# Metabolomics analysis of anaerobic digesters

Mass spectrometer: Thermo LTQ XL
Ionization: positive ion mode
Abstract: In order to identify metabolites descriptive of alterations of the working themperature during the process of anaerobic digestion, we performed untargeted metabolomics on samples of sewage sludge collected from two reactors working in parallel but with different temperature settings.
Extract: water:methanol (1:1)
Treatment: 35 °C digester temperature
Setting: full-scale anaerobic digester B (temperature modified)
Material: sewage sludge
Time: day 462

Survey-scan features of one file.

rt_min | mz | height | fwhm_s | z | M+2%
10.01 | 361.121 | 1.8e4 | 13 | - | -
10.02 | 304.063 | 4.6e4 | 12 | - | -
10.02 | 643.084 | 1.8e4 | 26 | - | -
10.02 | 378.321 | 8.8e3 | 21 | - | -
10.04 | 622.154 | 3.0e5 | 9 | 1 | 15
10.04 | 605.127 | 2.1e5 | 11 | 1 | 15
10.04 | 268.103 | 9.0e4 | 29 | - | -
10.04 | 146.093 | 2.3e4 | 8 | - | -
10.04 | 269.096 | 1.2e4 | 9 | - | -
10.04 | 158.985 | 1.0e4 | 48 | - | -
10.04 | 503.377 | 9.4e3 | 12 | - | -
10.04 | 151.096 | 8.1e3 | 10 | - | -
10.05 | 305.057 | 1.7e4 | 14 | - | -
10.05 | 324.086 | 9.6e3 | 7 | - | -
10.07 | 303.052 | 6.7e4 | 11 | - | -
10.07 | 320.122 | 1.5e4 | 5 | - | -
10.07 | 320.065 | 1.3e4 | 10 | - | -
10.08 | 303.074 | 1.4e5 | 18 | - | -
10.08 | 321.090 | 3.1e4 | 15 | - | -
10.08 | 307.059 | 2.1e4 | 12 | - | -
10.08 | 327.045 | 1.2e4 | 21 | - | -
10.10 | 303.038 | 1.9e4 | 16 | - | -
10.10 | 320.074 | 1.5e4 | 16 | - | -
10.10 | 362.105 | 1.2e4 | 14 | - | -
10.11 | 303.060 | 1.2e5 | 10 | - | -
10.11 | 189.123 | 4.5e4 | 20 | - | -
10.11 | 370.295 | 3.1e4 | 13 | - | -
10.11 | 502.373 | 2.7e4 | 16 | - | -
10.11 | 150.094 | 1.9e4 | 5 | - | -
10.11 | 320.109 | 1.8e4 | 14 | - | -
10.13 | 458.347 | 2.8e4 | 17 | - | -
10.13 | 343.019 | 2.4e4 | 17 | - | -
10.13 | 194.624 | 8.1e3 | 47 | - | -
10.14 | 268.096 | 3.8e4 | 16 | - | -
10.14 | 458.348 | 2.2e4 | 9 | - | -
10.14 | 151.096 | 1.1e4 | 6 | - | -
10.14 | 303.110 | 9.1e3 | 5 | - | -
10.16 | 320.104 | 2.9e4 | 12 | - | -
10.16 | 330.151 | 1.8e4 | 20 | - | -
10.17 | 287.117 | 3.1e5 | 65 | - | -
10.17 | 343.022 | 1.9e4 | 13 | - | -
10.17 | 303.102 | 1.6e4 | 4 | - | -
10.19 | 158.985 | 8.6e3 | 8 | - | -
10.20 | 164.103 | 3.0e4 | 16 | - | -
10.20 | 222.112 | 1.5e4 | 20 | - | -
10.22 | 79.989 | 4.2e5 | 4 | - | -
10.23 | 341.023 | 4.3e5 | 28 | 1 | -
10.23 | 320.088 | 5.0e4 | 10 | - | -
10.23 | 320.102 | 3.5e4 | 12 | - | -
10.23 | 146.094 | 2.0e4 | 17 | - | -
10.23 | 364.091 | 1.7e4 | 20 | - | -
10.23 | 590.424 | 9.4e3 | 14 | - | -
10.25 | 165.109 | 2.6e5 | 12 | - | -
10.25 | 325.071 | 3.5e4 | 8 | - | -
10.26 | 286.121 | 3.7e4 | 20 | - | -
10.26 | 269.101 | 1.1e4 | 17 | - | -
10.27 | 60.044 | 3.9e5 | 21 | - | -
10.27 | 144.982 | 1.2e4 | 13 | - | -
10.27 | 571.219 | 1.2e4 | 16 | - | -
10.29 | 570.163 | 3.6e4 | 30 | 1 | -
10.29 | 226.122 | 1.7e4 | 19 | - | -
10.30 | 64.015 | 2.8e5 | 8 | - | -
10.30 | 449.216 | 9.8e4 | 11 | 1 | 15
10.30 | 263.178 | 7.9e4 | 11 | - | -
10.30 | 281.189 | 6.6e4 | 10 | - | -
10.30 | 101.071 | 6.6e4 | 21 | - | -
10.30 | 178.125 | 3.4e4 | 16 | - | -
10.30 | 277.052 | 2.3e4 | 16 | - | -
10.30 | 309.098 | 1.7e4 | 5 | - | -
10.30 | 165.107 | 1.5e4 | 13 | - | -
10.30 | 546.400 | 1.2e4 | 12 | - | -
10.32 | 286.106 | 3.0e4 | 15 | - | -
10.32 | 326.065 | 2.9e4 | 8 | - | -
10.33 | 288.110 | 1.8e5 | 67 | 1 | -
10.33 | 219.017 | 4.9e4 | 20 | - | -
10.33 | 158.012 | 1.8e4 | 25 | - | -
10.33 | 553.208 | 1.6e4 | 12 | - | -
10.33 | 260.160 | 1.3e4 | 16 | - | -
10.33 | 305.087 | 1.1e4 | 10 | - | -
10.33 | 164.122 | 9.0e3 | 12 | - | -
10.35 | 64.015 | 3.6e5 | 3 | - | -
10.35 | 165.109 | 2.9e5 | 11 | - | -
10.35 | 123.091 | 2.2e5 | 14 | 1 | -
10.35 | 164.113 | 6.7e4 | 19 | - | -
10.35 | 246.206 | 3.9e4 | 20 | - | -
10.35 | 378.980 | 2.2e4 | 14 | - | -
10.35 | 197.059 | 2.0e4 | 32 | - | -
10.35 | 274.274 | 1.7e4 | 46 | - | -
10.35 | 164.140 | 1.5e4 | 10 | - | -
10.35 | 401.035 | 1.3e4 | 29 | - | -
10.35 | 150.094 | 1.3e4 | 15 | - | -
10.35 | 146.099 | 1.1e4 | 7 | - | -
10.36 | 158.996 | 5.5e4 | 9 | - | -
10.36 | 268.097 | 5.2e4 | 24 | - | -
10.36 | 288.117 | 2.9e4 | 25 | - | -
10.36 | 611.354 | 1.6e4 | 11 | - | -
10.36 | 306.263 | 1.0e4 | 8 | - | -
10.36 | 268.082 | 1.0e4 | 19 | - | -
10.36 | 241.049 | 9.1e3 | 13 | - | -
10.38 | 218.033 | 3.2e4 | 15 | - | -
